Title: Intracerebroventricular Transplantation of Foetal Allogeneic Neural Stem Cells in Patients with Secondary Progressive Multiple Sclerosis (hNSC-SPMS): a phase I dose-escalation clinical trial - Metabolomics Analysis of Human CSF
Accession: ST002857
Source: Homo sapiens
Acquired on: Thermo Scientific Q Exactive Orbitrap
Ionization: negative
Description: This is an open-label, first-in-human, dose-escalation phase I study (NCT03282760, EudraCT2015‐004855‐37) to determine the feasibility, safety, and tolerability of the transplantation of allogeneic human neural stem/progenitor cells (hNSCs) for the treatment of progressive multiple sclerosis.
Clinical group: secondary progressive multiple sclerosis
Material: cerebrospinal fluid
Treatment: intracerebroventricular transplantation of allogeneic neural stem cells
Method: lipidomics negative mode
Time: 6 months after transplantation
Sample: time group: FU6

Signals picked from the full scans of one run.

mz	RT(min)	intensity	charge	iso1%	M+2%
150.988	0.52	9.8e4	-	-	-
299.006	0.52	9.0e4	-	-	-
310.931	0.52	2.2e4	-	-	-
187.087	0.52	2.1e4	-	-	-
147.067	0.52	1.7e4	-	-	-
247.044	0.52	1.7e4	-	-	-
202.108	0.52	1.4e4	-	-	-
279.146	0.52	1.2e4	-	-	-
307.959	0.52	1.2e4	-	-	-
176.082	0.52	7.2e4	-	-	-
381.009	0.52	6.2e4	-	-	-
202.098	0.52	5.2e4	-	-	-
366.034	0.52	4.2e4	-	-	-
162.066	0.52	3.7e4	-	-	-
159.067	0.52	2.8e4	-	-	-
260.141	0.52	2.8e4	-	-	-
180.113	0.52	2.1e4	-	-	-
251.140	0.52	2.1e4	-	-	-
530.040	0.52	1.5e4	-	-	-
207.088	0.52	1.5e4	-	-	-
290.151	0.52	1.5e4	-	-	-
310.177	0.52	1.5e4	-	-	-
308.931	0.52	1.4e4	-	-	-
302.162	0.52	1.3e4	-	-	-
233.141	0.52	1.2e4	-	-	-
247.031	0.53	3.5e4	-	-	-
152.967	0.53	3.1e4	-	-	-
198.124	0.53	1.9e4	-	-	-
168.036	0.53	1.9e4	-	-	-
316.979	0.53	1.8e4	-	-	-
226.061	0.53	1.7e4	-	-	-
292.167	0.53	1.6e4	-	-	-
326.926	0.53	1.6e4	-	-	-
212.140	0.53	1.2e4	-	-	-
240.135	0.54	1.8e4	-	-	-
398.981	0.54	1.8e4	-	-	-
227.022	0.54	1.6e4	-	-	-
249.125	0.54	1.4e4	-	-	-
324.925	0.54	1.3e4	-	-	-
176.092	0.54	1.2e4	-	-	-
304.167	0.54	1.2e4	-	-	-
307.932	0.54	1.2e4	-	-	-
320.927	0.54	1.1e4	-	-	-
224.032	0.55	8.0e4	-	-	-
305.031	0.55	7.3e4	-	-	-
246.125	0.55	3.0e4	-	-	-
192.077	0.55	2.8e4	-	-	-
165.261	0.55	2.7e4	-	-	-
223.375	0.55	2.2e4	-	-	-
242.038	0.55	3.4e4	-	-	-
243.036	0.55	2.7e4	-	-	-
480.985	0.55	1.6e4	-	-	-
524.135	0.55	1.1e4	-	-	-
181.035	0.57	3.4e4	-	-	-
130.040	0.57	3.4e4	-	-	-
147.055	0.57	3.2e4	-	-	-
294.992	0.57	1.3e4	-	-	-
317.977	0.58	2.2e4	-	-	-
433.019	0.58	2.0e4	-	-	-
241.063	0.59	1.3e4	-	-	-
329.175	0.59	9.1e3	-	-	-
261.136	0.60	2.7e4	-	-	-
282.995	0.60	1.3e4	-	-	-
221.066	0.60	1.3e4	-	-	-
178.087	0.60	1.0e4	-	-	-
351.016	0.60	1.7e4	-	-	-
270.079	0.60	1.3e4	-	-	-
281.249	0.60	1.1e4	-	-	-
165.085	0.60	9.2e3	-	-	-
219.113	0.61	2.4e4	-	-	-
294.146	0.61	1.2e4	-	-	-
242.104	0.61	1.1e4	-	-	-
320.198	0.62	9.9e3	-	-	-
158.035	0.62	9.1e3	-	-	-
133.040	0.63	2.0e4	-	-	-
305.162	0.63	1.3e4	-	-	-
217.098	0.63	1.3e4	-	-	-
228.114	0.63	1.1e4	-	-	-
243.135	0.63	1.1e4	-	-	-
165.077	0.63	1.1e4	-	-	-
230.093	0.63	9.2e3	-	-	-
257.141	0.63	9.0e3	-	-	-
307.958	0.64	1.2e4	-	-	-
230.104	0.65	1.3e4	-	-	-
299.151	0.65	8.7e3	-	-	-
151.087	0.66	5.1e4	-	-	-
204.940	0.66	1.2e4	-	-	-
258.125	0.66	1.0e4	-	-	-
144.102	0.66	9.2e3	-	-	-
229.119	0.66	8.2e3	-	-	-
149.071	0.67	8.4e4	1	11	-
288.147	0.67	1.1e4	-	-	-
142.040	0.67	1.1e4	-	-	-
170.072	0.67	1.1e4	-	-	-
281.187	0.67	1.0e4	-	-	-
194.118	0.67	9.2e3	-	-	-
374.046	0.67	8.5e3	-	-	-
167.082	0.67	7.1e4	-	-	-
161.082	0.67	1.2e4	-	-	-
134.071	0.67	1.1e4	-	-	-
